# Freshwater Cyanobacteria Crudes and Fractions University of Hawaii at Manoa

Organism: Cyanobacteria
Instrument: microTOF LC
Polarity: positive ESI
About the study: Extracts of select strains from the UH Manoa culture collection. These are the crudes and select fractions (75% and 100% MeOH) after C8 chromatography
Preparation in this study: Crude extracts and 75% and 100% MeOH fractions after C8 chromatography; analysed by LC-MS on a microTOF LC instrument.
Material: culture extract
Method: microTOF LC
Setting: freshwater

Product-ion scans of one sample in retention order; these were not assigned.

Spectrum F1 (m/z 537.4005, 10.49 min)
mz           int
189.1488     1
222.9109     1
306.1756     1
323.1468     1
335.1858     1
349.2534     1
369.2208     2
387.1475     1
391.2850     1
452.8208     1
487.5789     1
488.6915     1
499.4173     1
513.4034     1
521.6257     1
534.3611     1
535.4986     1
537.3996     100

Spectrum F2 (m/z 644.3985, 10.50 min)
mz           int
175.0695     12
189.0174     14
283.1463     11
293.1006     13
323.3875     13
402.2682     10
445.2967     13
537.3992     100
538.4068     39
540.4102     10
575.5533     13
602.5178     10
639.4305     19
640.5917     16
641.5975     49
641.9476     14
642.4053     21
642.5896     20

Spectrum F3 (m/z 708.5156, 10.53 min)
mz           int
251.0523     10
383.1353     11
384.1545     17
439.2077     58
440.2093     11
495.2703     100
496.2786     21
537.3940     14
551.3342     67
552.3327     47
553.3553     16
607.3967     95
608.4047     26
663.4671     99
664.4711     52
665.4576     13
705.9907     10
706.4385     11

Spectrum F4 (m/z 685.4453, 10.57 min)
mz           int
347.2312     1
375.0026     1
498.2925     1
577.4819     1
624.5115     1
673.2826     1
683.4419     1
685.4456     100

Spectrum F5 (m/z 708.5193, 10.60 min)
mz           int
293.1661     21
343.2042     18
364.1696     23
495.2619     43
496.2764     54
551.3447     52
552.3411     36
571.0660     19
607.0640     20
607.3877     100
663.4646     89
664.4517     29
669.1043     19
687.4823     18
705.4447     19
705.5646     37
706.4769     28
706.9283     26

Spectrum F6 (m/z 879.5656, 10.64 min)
mz           int
215.1656     19
217.1127     100
254.0509     31
456.2728     19
500.3437     19
582.3943     22
600.2391     19
658.4783     21
675.4677     21
686.4631     22
686.8139     21
779.5789     25
793.5056     36
811.2370     23
839.5862     26
876.1603     28
877.3494     28
877.5327     22

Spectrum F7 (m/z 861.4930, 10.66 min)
mz           int
387.2353     16
390.7178     25
511.2535     23
605.4631     17
630.4196     19
640.7692     16
719.4690     16
761.3895     19
768.5123     19
784.7133     19
793.5054     100
794.4977     37
795.5317     24
848.7356     20
849.5529     18
857.7744     16
859.0739     27
859.6158     17

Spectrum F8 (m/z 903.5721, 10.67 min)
mz           int
305.9637     16
350.1356     17
406.1772     17
425.2295     25
471.3046     16
562.3034     17
590.0961     20
625.2792     21
635.4070     18
740.8967     21
750.6802     17
793.5190     100
794.5050     25
884.1221     22
885.6011     22
899.7653     20
900.5062     20
903.5833     21

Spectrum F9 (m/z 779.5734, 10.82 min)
mz           int
228.0221     22
307.1580     16
422.1329     18
434.1487     16
437.2090     16
455.2794     19
599.3145     19
693.6301     27
694.4866     16
723.2013     22
737.4998     18
768.7421     24
776.2720     20
776.7040     16
777.3024     26
777.5089     16
777.9068     34
779.5638     100

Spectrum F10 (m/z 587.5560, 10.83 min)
mz           int
111.1197     4
150.1333     5
238.9896     3
240.9349     4
285.2741     3
293.1443     3
305.1725     5
381.2749     4
427.2826     3
453.3229     3
517.3542     3
545.4332     4
571.4679     3
572.4226     3
573.2923     3
585.3055     3
585.4522     2
587.5562     100

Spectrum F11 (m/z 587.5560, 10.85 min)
mz           int
217.1056     5
249.0364     6
283.2643     3
284.2737     3
306.1729     8
346.2104     3
457.3219     3
482.2308     3
500.4150     3
501.3852     4
545.2397     4
551.3745     2
567.3856     5
584.3497     3
584.5654     2
585.4788     6
585.7219     7
587.5546     100

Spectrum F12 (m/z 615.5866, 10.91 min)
mz           int
217.0868     17
283.2802     14
304.9721     14
315.1526     16
335.1742     15
355.1920     14
371.1611     14
404.9833     15
417.2098     13
443.3081     34
461.2427     13
487.3538     13
596.4153     16
611.4067     13
612.4246     18
613.4606     15
613.6051     14
615.5881     100

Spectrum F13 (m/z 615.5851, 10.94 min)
mz           int
182.0970     14
283.2681     15
285.2820     14
305.1962     9
312.3298     9
332.1700     9
337.1377     9
342.2248     8
343.9841     9
347.2431     12
403.0485     8
441.2972     13
490.2711     8
511.0951     8
597.4744     8
612.8893     10
613.5234     11
615.5845     100

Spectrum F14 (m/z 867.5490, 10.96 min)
mz           int
331.1136     39
497.8373     70
516.1225     41
583.2639     100
611.2981     44
664.7419     52
688.5859     48
791.1013     61
833.5573     57
849.7203     48
855.7328     57
862.2532     75
864.2947     49
864.7057     48
865.2507     44
865.3820     57
865.6389     56
865.7859     69

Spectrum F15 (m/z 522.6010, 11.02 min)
mz           int
270.3265     9
319.1714     13
351.2157     16
371.2716     16
377.2775     12
413.2480     12
416.0908     6
435.2519     13
438.0091     6
451.2758     14
455.2658     7
461.3660     14
475.3265     12
479.2678     9
519.3785     24
519.7203     6
520.3163     20
522.5981     100

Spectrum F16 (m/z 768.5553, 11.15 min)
mz           int
150.1412     23
183.1739     23
195.0012     75
317.1475     26
337.1494     22
483.2673     23
489.3119     27
509.3240     23
547.0125     23
577.5216     100
578.4935     30
638.2867     22
669.4343     33
679.5448     22
749.5455     23
765.0879     32
766.2769     32
766.5286     42

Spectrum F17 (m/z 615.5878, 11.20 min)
mz           int
195.1040     10
278.2018     7
283.2652     11
311.2847     8
337.1494     9
340.3641     7
375.0521     8
403.0102     11
441.3022     10
533.3674     7
571.3860     7
572.5294     7
575.3555     8
581.6408     16
594.4399     8
612.5579     9
613.4194     8
615.5897     100

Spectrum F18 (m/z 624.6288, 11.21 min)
mz           int
236.9934     22
237.1111     17
311.3008     37
312.3186     18
333.9616     21
341.1879     17
358.3781     19
393.9800     20
411.9920     21
413.9740     18
476.0078     34
518.2535     18
540.0353     23
545.2993     16
622.0402     100
622.4089     19
623.0402     22
624.6334     27

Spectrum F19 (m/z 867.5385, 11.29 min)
mz           int
348.1703     11
533.2563     16
583.2557     12
585.2648     14
585.4752     11
586.2466     14
593.2621     23
611.2922     15
673.1339     14
688.4689     14
716.4800     17
809.5858     14
820.5415     13
843.5994     12
864.0699     14
864.9133     16
865.8689     12
867.5321     100

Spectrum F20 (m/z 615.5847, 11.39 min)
mz           int
294.9370     12
296.8998     15
297.1195     17
311.2943     12
331.1368     11
357.2085     12
375.1755     15
396.9672     16
441.2921     15
447.0338     16
530.4271     13
589.3995     11
590.3904     21
594.5953     17
612.3950     17
612.9423     20
613.4533     12
615.5819     100

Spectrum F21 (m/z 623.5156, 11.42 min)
mz           int
279.1808     51
283.1463     47
287.9505     55
311.3121     100
340.3716     49
348.0870     47
415.9868     43
456.0143     38
477.9987     66
527.3485     42
540.0129     74
540.9910     42
561.4490     47
569.9090     53
585.5215     43
605.3534     45
620.4271     94
621.4719     45

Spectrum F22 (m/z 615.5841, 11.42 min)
mz           int
134.0978     14
198.1072     25
243.9623     19
283.2689     53
313.2882     21
317.1134     16
335.2443     19
375.3237     16
383.2192     15
401.2589     16
467.2311     18
475.1320     15
511.3113     14
529.4293     17
548.1312     18
612.3888     17
613.4689     16
615.5851     100

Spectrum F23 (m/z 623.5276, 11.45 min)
mz           int
215.1376     53
245.9377     79
291.1613     49
304.9944     57
305.1726     49
305.9637     51
309.2956     62
311.2859     57
311.9357     57
329.9663     51
340.3603     91
341.3645     51
413.9830     53
432.2250     64
479.0027     100
497.8658     85
537.4089     72
620.3960     85

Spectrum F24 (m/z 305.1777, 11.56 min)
mz           int
115.1128     6
303.1603     7
305.1761     100

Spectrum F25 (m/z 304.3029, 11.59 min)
mz           int
212.2303     100
213.2531     89
264.2404     74

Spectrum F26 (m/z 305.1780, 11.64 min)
mz           int
150.8293     8
220.1122     12
266.1297     17
288.1669     5
303.1937     8
305.1770     100

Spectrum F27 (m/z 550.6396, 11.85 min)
mz           int
150.1334     55
179.0732     50
242.0841     62
264.2612     67
270.2847     83
319.1145     76
337.1506     76
349.0392     50
377.7978     52
441.2839     74
465.2353     83
469.2589     50
532.1316     55
547.3102     57
547.4183     100
548.1910     52
548.4309     67
549.0720     52

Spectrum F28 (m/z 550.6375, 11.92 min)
mz           int
270.2532     6
271.1132     8
296.3400     10
298.3405     6
308.1420     6
337.1463     17
338.1451     17
343.9961     8
366.3261     7
441.3241     9
442.3022     7
448.2400     9
464.1498     7
526.9827     7
532.5140     7
547.3869     7
548.5980     13
550.6324     100

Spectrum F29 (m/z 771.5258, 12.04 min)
mz           int
195.0065     34
239.2402     7
248.2524     6
320.9619     5
489.2651     11
508.1308     6
515.2760     5
544.3472     5
577.5222     43
578.5237     21
579.5261     7
599.5058     15
600.5012     6
621.5045     7
636.3879     5
767.5404     9
768.5428     10
771.5220     100

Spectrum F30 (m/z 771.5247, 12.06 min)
mz           int
184.0809     4
195.0068     39
441.2438     4
489.2705     5
504.7596     4
533.2867     5
577.5229     35
578.5278     20
579.5357     6
581.5487     4
599.5049     28
600.5138     16
601.5255     4
617.5276     6
767.5158     5
768.5348     9
769.5105     6
771.5248     100

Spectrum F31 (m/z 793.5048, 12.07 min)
mz           int
198.9787     25
199.9890     2
216.9863     5
301.2242     3
327.2257     2
328.2433     3
339.2949     2
437.2069     5
463.2254     2
489.2609     6
491.2598     2
511.2495     3
538.2784     2
719.4610     4
765.3702     2
784.9815     2
791.4950     3
793.5067     100

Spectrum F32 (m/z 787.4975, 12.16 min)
mz           int
184.0796     29
313.2678     25
331.2151     36
339.2879     44
343.1099     17
385.1059     18
407.6947     19
420.4583     17
449.1929     19
467.2184     30
490.7231     20
613.4855     30
614.4823     17
615.5135     18
616.4929     18
731.4641     20
785.4983     37
787.4930     100

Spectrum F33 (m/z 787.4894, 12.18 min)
mz           int
228.9858     14
301.0552     11
313.2849     19
321.2173     12
331.2166     17
336.9506     11
339.2867     22
411.1903     13
449.1995     15
467.2231     14
475.2220     16
476.2191     12
494.2354     14
591.7078     11
649.0253     12
701.1214     12
732.4711     14
787.4882     100

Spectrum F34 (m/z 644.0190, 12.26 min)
mz           int
374.1022     9
396.3072     8
463.2438     9
469.2865     9
480.1615     8
484.2068     8
484.7119     8
491.5284     8
503.0425     9
506.1258     9
506.6990     8
526.5585     9
530.6915     8
536.0208     8
546.8195     9
571.3405     10
617.1578     9
644.0187     100

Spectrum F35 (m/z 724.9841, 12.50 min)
mz           int
313.9091     11
518.0216     13
521.7424     12
529.7521     13
530.7567     12
563.0060     13
582.0213     25
595.7463     11
599.9359     16
602.0313     15
665.9355     11
681.9576     19
683.9659     22
685.9472     14
701.9686     100
703.9671     63
711.9692     43
713.9603     33

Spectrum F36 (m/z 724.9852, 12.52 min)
mz           int
519.4008     10
543.7524     10
545.4930     9
555.9311     11
562.0082     16
571.2491     9
582.0212     29
589.7247     9
595.7775     9
602.0244     12
663.9530     9
683.9619     11
684.9540     16
701.9717     100
702.9708     14
703.9680     39
711.9644     27
713.9575     33

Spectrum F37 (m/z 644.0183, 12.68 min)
mz           int
339.8000     9
400.7867     11
410.8460     9
423.1029     11
485.8073     8
496.8567     8
499.0473     10
501.7423     10
502.1279     13
518.7763     13
528.3885     9
546.2675     9
547.3705     9
554.7444     8
571.7368     10
577.0993     12
602.0488     9
644.0184     100

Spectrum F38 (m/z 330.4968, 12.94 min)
mz           int
209.8746     11
227.8845     20
228.8894     11
230.2029     8
237.8856     18
241.8562     8
245.8962     22
246.8973     12
250.9169     8
256.8937     11
263.9112     100
264.9048     20
265.9077     14
269.9270     9
281.9204     7
286.9323     7
288.9062     13
294.9309     12

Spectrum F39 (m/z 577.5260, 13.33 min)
mz           int
233.1525     15
239.0489     25
239.2254     13
313.2997     13
334.1016     15
363.6834     18
368.8806     19
423.2472     17
431.2186     19
435.0394     18
453.8119     14
458.9868     14
537.7935     16
543.7377     16
560.8151     14
561.7515     13
575.3361     16
577.5184     100

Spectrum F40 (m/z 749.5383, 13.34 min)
mz           int
313.2784     8
575.5071     5
577.5274     100
578.5264     38
579.5398     10

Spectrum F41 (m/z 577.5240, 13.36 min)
mz           int
209.0940     9
248.2625     9
265.2494     11
266.2338     8
269.8657     14
314.2934     10
320.8707     9
322.8606     8
331.2414     11
339.2950     14
400.8251     7
417.1970     10
424.1526     8
480.7817     8
558.7790     9
575.3787     9
575.4982     9
577.5291     100

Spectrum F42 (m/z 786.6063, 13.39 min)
mz           int
184.0742     100
185.0856     22
198.9786     29
279.2342     34
371.1613     26
524.7902     26
539.7762     23
568.7381     30
578.5092     26
591.5403     27
613.4903     63
614.4797     26
615.5151     42
617.5499     32
678.6936     24
759.7024     30
770.5287     23
786.6125     91

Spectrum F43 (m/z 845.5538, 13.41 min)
mz           int
144.9689     18
221.1443     26
224.0928     18
255.2107     18
306.2539     19
424.2182     18
455.3069     18
576.3034     18
591.4910     19
597.2878     22
619.5353     100
673.0515     20
748.5864     18
773.4689     19
779.6507     19
798.1277     21
816.9487     19
842.5104     20

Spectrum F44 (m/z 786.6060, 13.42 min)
mz           int
184.0760     100
185.0856     21
195.0062     19
272.2271     23
313.2730     20
325.2015     17
419.2127     20
550.2529     22
575.4927     27
603.5358     19
613.4832     39
615.4960     22
633.4949     19
646.8513     24
732.4540     22
769.4857     19
783.5607     20
786.6112     93

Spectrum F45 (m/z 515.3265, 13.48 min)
mz           int
229.1210     9
231.1808     9
276.1748     9
335.8517     10
341.2116     10
342.8443     10
345.0019     11
362.8209     11
364.2064     9
383.8311     9
384.2683     11
427.2829     9
470.3229     15
473.2167     9
475.8134     9
484.3332     10
513.3206     16
515.3289     100

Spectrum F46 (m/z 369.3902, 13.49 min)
mz           int
184.7996     17
223.2062     7
287.2804     8
302.8720     10
303.8824     11
309.2397     7
324.3320     100
325.3214     9
325.8225     5
331.1602     6
331.9211     10
366.4117     7
367.2174     14
367.7307     7
369.3936     36

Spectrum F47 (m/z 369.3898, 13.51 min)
mz           int
232.0734     19
255.0071     7
323.9382     5
324.3278     100
325.3307     20
326.3484     24
335.2794     14
341.1410     16
342.9920     11
356.2456     10
366.1920     9
366.2896     12
366.4117     12
369.3901     56
